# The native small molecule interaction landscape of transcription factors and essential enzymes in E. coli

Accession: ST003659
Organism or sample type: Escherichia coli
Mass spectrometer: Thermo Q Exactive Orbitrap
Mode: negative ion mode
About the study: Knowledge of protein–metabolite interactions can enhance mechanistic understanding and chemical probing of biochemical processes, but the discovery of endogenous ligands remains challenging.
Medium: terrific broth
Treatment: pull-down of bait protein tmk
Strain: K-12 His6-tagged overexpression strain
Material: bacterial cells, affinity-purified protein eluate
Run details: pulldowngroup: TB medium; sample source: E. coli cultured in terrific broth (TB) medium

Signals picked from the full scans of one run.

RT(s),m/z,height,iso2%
513,573.364,1.5e5,-
514,419.265,2.5e5,-
516,228.965,2.9e5,-
516,343.267,2.7e5,-
516,447.242,2.0e5,-
516,108.995,1.5e5,-
517,150.988,8.9e5,-
517,329.251,6.6e5,-
517,154.946,5.8e5,-
517,169.998,1.4e5,-
518,405.286,3.8e7,5
518,331.267,5.5e6,3
518,479.304,2.9e6,-
518,407.265,1.7e6,-
518,463.273,1.5e6,-
518,168.998,1.3e6,-
518,465.252,1.1e6,-
518,403.270,9.5e5,-
518,483.262,6.8e5,-
518,477.325,6.3e5,-
518,169.031,4.0e5,-
518,419.301,2.9e5,-
518,433.316,2.7e5,-
518,389.272,2.6e5,-
518,152.967,2.4e5,-
518,467.231,2.0e5,-
518,523.239,1.8e5,-
518,409.245,1.8e5,-
518,265.034,1.5e5,-
518,470.260,1.4e5,-
518,303.236,1.4e5,-
518,267.124,1.3e5,-
518,467.250,1.3e5,-
519,339.326,3.7e5,-
519,175.060,1.8e5,-
523,507.478,2.2e5,-
524,466.254,2.9e5,-
524,465.270,2.7e5,-
524,203.092,1.5e5,-
525,432.296,3.2e5,-
525,367.197,3.0e5,-
525,321.192,2.8e5,-
525,443.242,2.8e5,-
525,481.283,2.5e5,-
525,295.122,2.2e5,-
525,437.240,2.0e5,-
525,193.071,1.7e5,-
525,463.238,1.6e5,-
525,387.239,1.3e5,-
528,390.257,1.5e5,-
529,403.306,1.8e6,-
529,167.019,8.0e5,-
529,461.294,5.1e5,-
529,481.302,2.8e5,-
529,478.327,2.8e5,-
529,794.571,2.7e5,-
529,501.229,2.4e5,-
529,385.296,2.3e5,-
529,484.264,2.0e5,-
529,467.285,1.8e5,-
529,529.268,1.4e5,-
531,433.244,2.0e5,-
531,155.001,1.4e5,-
531,641.572,1.4e5,-
532,697.291,9.4e5,-
535,265.033,1.6e5,-
540,717.569,1.7e5,-
540,715.591,1.5e5,-
541,511.257,7.5e5,-
541,265.262,1.7e5,-
542,140.985,9.0e5,-
542,375.257,6.5e5,-
543,391.288,4.7e5,-
545,793.568,3.4e5,-
546,453.270,8.3e5,-
546,541.250,1.8e5,-
546,331.176,1.6e5,-
546,535.312,1.5e5,-
547,250.144,2.8e5,-
550,165.054,1.3e5,-
552,512.259,2.8e5,-
552,367.243,2.8e5,-
555,379.268,1.8e5,-
558,379.279,1.9e5,-
561,302.985,1.4e5,-
561,616.319,1.4e5,-
562,435.260,6.7e5,-
562,275.149,1.3e5,-
565,265.261,2.1e5,-
565,451.543,1.7e5,-
565,619.298,1.4e5,-
567,436.263,1.8e5,-
567,327.108,1.7e5,-
567,135.893,1.3e5,-
569,728.513,1.6e5,-
569,451.034,1.5e5,-
575,265.036,1.6e5,-
576,407.292,1.5e5,-
576,439.246,1.4e5,-
578,265.265,1.6e5,-
579,715.505,1.4e5,-
583,487.210,1.7e5,-
585,367.358,1.4e5,-
592,465.270,1.4e5,-
592,1028.251,1.4e5,-
